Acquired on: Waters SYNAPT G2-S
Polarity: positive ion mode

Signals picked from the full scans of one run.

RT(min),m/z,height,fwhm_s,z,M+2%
5.62,249.185,1.4e3,8,-,-
5.62,235.169,1.1e3,14,-,-
5.63,358.259,1.3e3,6,-,-
5.63,253.143,1.1e3,8,-,-
5.68,411.162,7.3e3,5,-,-
5.68,209.117,5.5e3,6,-,-
5.68,441.210,1.5e3,7,-,-
5.68,400.270,1.3e3,10,-,-
5.70,344.153,8.0e3,6,1,-
5.70,251.164,4.6e3,5,-,-
5.70,121.101,1.1e3,10,-,-
5.71,325.199,3.0e3,6,-,-
5.71,278.137,1.6e3,4,-,-
5.71,191.144,5.9e2,9,-,-
5.73,266.137,4.3e3,5,-,-
5.73,226.144,1.8e3,6,-,-
5.73,263.164,1.6e3,11,-,-
5.75,279.157,7.0e3,4,-,-
5.75,315.086,2.0e3,5,-,-
5.75,221.154,1.6e3,10,-,-
5.75,109.102,1.1e3,14,-,-
5.75,236.168,9.5e2,28,-,-
5.75,133.102,9.0e2,12,-,-
5.75,175.149,7.9e2,6,-,-
5.76,295.152,2.5e3,4,-,-
5.76,233.154,7.5e2,11,-,-
5.78,239.164,1.3e3,9,-,-
5.85,888.728,7.8e3,5,-,-
5.85,981.914,7.7e3,4,-,-
5.85,1096.724,7.3e3,5,-,-
5.85,1165.270,7.3e3,6,-,-
5.85,1108.080,7.0e3,11,-,-
5.85,1177.145,6.4e3,11,-,-
5.85,1103.431,6.1e3,9,-,-
5.85,1046.796,5.9e3,11,-,-
5.85,1172.579,5.6e3,9,-,-
5.87,1096.778,7.7e3,4,-,-
5.87,984.120,7.4e3,10,-,-
5.87,1103.663,7.2e3,5,-,-
5.87,1176.458,7.2e3,8,-,-
5.87,1108.196,6.8e3,11,-,-
5.87,1046.019,6.8e3,8,2,-
5.87,1176.332,6.7e3,10,-,-
5.87,1167.638,6.5e3,10,-,-
5.87,1042.406,6.1e3,7,-,-
5.87,983.853,6.1e3,11,-,-
5.87,1103.841,6.0e3,10,-,-
5.87,1167.519,6.0e3,5,-,-
5.87,1176.770,5.8e3,8,2,-
5.87,1103.784,5.6e3,4,1,-
5.87,1097.143,5.5e3,9,-,-
5.87,1107.841,5.2e3,9,-,-
5.87,1046.627,5.1e3,8,-,-
5.87,1171.395,4.7e3,7,-,-
5.88,891.109,7.4e3,7,-,-
5.88,1045.906,7.1e3,7,2,-
5.88,935.962,7.0e3,7,-,-
5.88,1107.962,6.9e3,10,-,-
5.88,1168.268,6.9e3,9,2,-
5.88,1192.457,6.9e3,6,-,-
5.88,1107.486,6.5e3,8,-,-
5.88,1107.020,6.4e3,9,1,74
5.88,1047.745,6.2e3,8,-,-
5.88,1060.077,6.2e3,5,-,-
5.88,1103.603,6.1e3,10,-,-
5.88,1122.370,6.0e3,5,-,-
5.88,1059.908,5.8e3,7,-,-
5.88,1171.458,5.6e3,7,-,-
5.88,1180.584,5.5e3,7,2,-
5.88,1177.393,5.5e3,10,1,-
5.88,1107.667,5.4e3,8,-,-
5.88,1107.727,5.3e3,8,-,-
5.88,891.011,5.2e3,8,-,-
5.88,1172.268,5.2e3,4,-,-
5.88,1106.900,4.1e3,9,-,-
5.90,1168.209,8.0e3,9,2,-
5.90,1049.352,7.7e3,11,-,-
5.90,1107.372,6.9e3,8,-,-
5.90,1192.399,6.6e3,7,-,-
5.90,1099.540,6.6e3,9,-,-
5.90,1172.643,6.4e3,9,-,-
5.90,1038.184,6.1e3,8,2,-
5.90,1099.191,6.1e3,10,-,-
5.90,1099.714,5.9e3,5,-,-
5.90,1107.550,5.6e3,6,-,-
5.90,1176.705,5.5e3,9,-,-
5.90,1099.309,5.4e3,8,-,-
5.90,1045.795,5.2e3,9,-,-
5.90,1050.016,4.9e3,8,-,-
5.90,1178.272,4.7e3,9,-,-
5.92,1099.838,7.9e3,8,-,-
5.92,1122.551,7.2e3,7,-,-
5.92,1110.783,6.1e3,6,-,-
5.92,1038.350,6.1e3,7,3,-
5.92,891.250,6.0e3,6,-,-
5.92,1046.686,5.8e3,10,-,-
5.92,1107.431,5.8e3,9,1,82
5.92,1110.958,5.0e3,8,-,-
5.92,1171.519,4.8e3,8,-,-
5.95,1102.313,7.0e3,9,-,-
5.95,1176.519,6.3e3,10,-,-
5.95,986.229,5.5e3,8,-,-
5.95,1176.580,5.5e3,10,1,-
5.95,1109.374,5.2e3,11,-,-
5.95,986.275,4.9e3,5,-,-
5.95,1171.202,4.9e3,9,-,-
5.95,1177.080,3.6e3,5,2,-
5.96,1098.246,6.3e3,7,-,-
6.19,1050.518,4.1e3,11,-,-
6.19,1040.402,4.0e3,14,-,-
6.19,984.807,1.9e3,10,-,-
6.22,1040.066,7.6e3,5,-,-
6.22,1036.572,6.0e3,7,-,-
6.22,1040.673,4.9e3,13,-,-
6.23,1112.663,7.0e3,8,-,-
6.25,985.596,7.9e3,10,-,-
6.25,985.744,7.1e3,4,-,-
6.25,985.801,6.6e3,7,-,-
6.27,1112.492,6.5e3,12,-,-
6.27,1036.680,2.8e3,12,-,-
6.27,1039.566,2.0e3,16,-,-
6.28,1100.891,5.6e3,9,-,-
6.30,1166.388,3.3e3,17,-,-
6.32,1181.454,5.5e3,5,-,-
6.32,1166.202,4.7e3,10,-,-
6.34,1040.128,7.8e3,4,2,-
6.34,1101.007,7.7e3,5,-,-
6.34,1112.431,6.6e3,4,-,-
6.34,1169.890,1.6e3,16,-,-
6.35,1097.840,5.4e3,5,-,-
6.35,1100.946,4.0e3,6,-,-
6.35,985.959,1.7e3,10,-,-
6.35,985.907,1.5e3,18,-,-
6.37,984.858,4.0e3,6,-,-
6.37,982.484,2.5e3,3,-,-
6.37,1169.948,2.3e3,11,-,-
6.37,1040.742,1.7e3,8,-,-
6.39,1181.960,7.4e3,4,-,-
6.39,1170.755,5.8e3,3,-,-
6.39,1097.957,2.2e3,17,-,-
6.39,462.267,1.8e3,4,-,-
6.39,986.064,1.3e3,12,-,-
6.42,1040.627,7.5e3,7,-,-
6.42,1036.905,5.9e3,9,-,-
6.42,1036.631,4.4e3,7,-,-
6.42,1166.585,1.9e3,15,-,-
6.44,936.271,4.2e3,8,-,-
6.44,1097.659,2.7e3,20,-,-
6.44,1097.541,1.8e3,20,-,-
6.46,1170.825,6.7e3,8,-,-
6.46,1166.447,6.4e3,6,-,-
6.46,1169.829,5.3e3,8,-,-
6.46,1170.891,5.0e3,10,-,-
6.46,1166.699,4.9e3,6,-,-
6.46,1169.198,4.6e3,6,-,-
6.46,1182.096,3.4e3,8,-,-
6.46,1181.525,3.2e3,6,-,-
6.46,1097.899,2.7e3,8,-,-
6.46,982.272,2.1e3,7,-,-
6.46,1036.671,1.8e3,8,-,-
6.46,1097.485,1.7e3,22,-,-
6.48,1100.658,6.0e3,6,-,-
6.48,1112.490,5.9e3,5,-,-
6.48,982.329,2.2e3,11,-,-
6.48,1166.637,2.2e3,14,-,-
6.48,985.801,1.8e3,12,-,-
6.48,1169.011,1.6e3,11,-,-
6.48,984.800,1.4e3,17,-,-
6.48,933.209,1.3e3,14,-,-
6.48,985.387,9.3e2,7,-,-
6.50,1039.340,2.4e3,10,-,-
6.50,1100.778,1.6e3,22,-,-
6.50,1181.917,1.5e3,11,-,-
6.52,1050.406,5.5e3,5,-,-
6.52,982.484,1.6e3,9,-,-
6.54,1100.370,5.9e3,6,-,-
6.54,1100.891,4.9e3,8,-,-
6.54,1101.786,4.8e3,6,-,-
6.55,1166.269,2.0e3,12,-,-
6.59,1101.542,3.4e3,8,-,-
6.59,1100.426,1.9e3,10,-,-
6.59,1169.210,1.7e3,9,-,-
6.59,1040.672,1.6e3,9,-,-
6.59,984.906,9.5e2,14,-,-
6.60,1039.510,1.6e3,7,2,-
6.60,982.221,1.5e3,25,-,-
6.60,1169.574,1.5e3,8,-,-
6.60,1170.696,1.2e3,15,-,-
6.60,1040.308,1.0e3,7,-,-
6.60,1108.903,7.4e2,9,-,-
6.62,1036.682,1.6e3,14,-,-
6.62,1036.568,9.5e2,10,2,-
6.64,982.173,7.9e3,6,-,-
6.64,982.113,7.6e3,5,-,-
6.64,984.745,6.4e3,5,-,-
6.64,1101.196,2.1e3,3,-,-
6.64,1169.382,1.5e3,18,-,-
6.66,1166.196,2.0e3,13,-,-
6.67,1166.399,1.8e3,7,-,-
6.67,1097.558,1.8e3,11,-,-
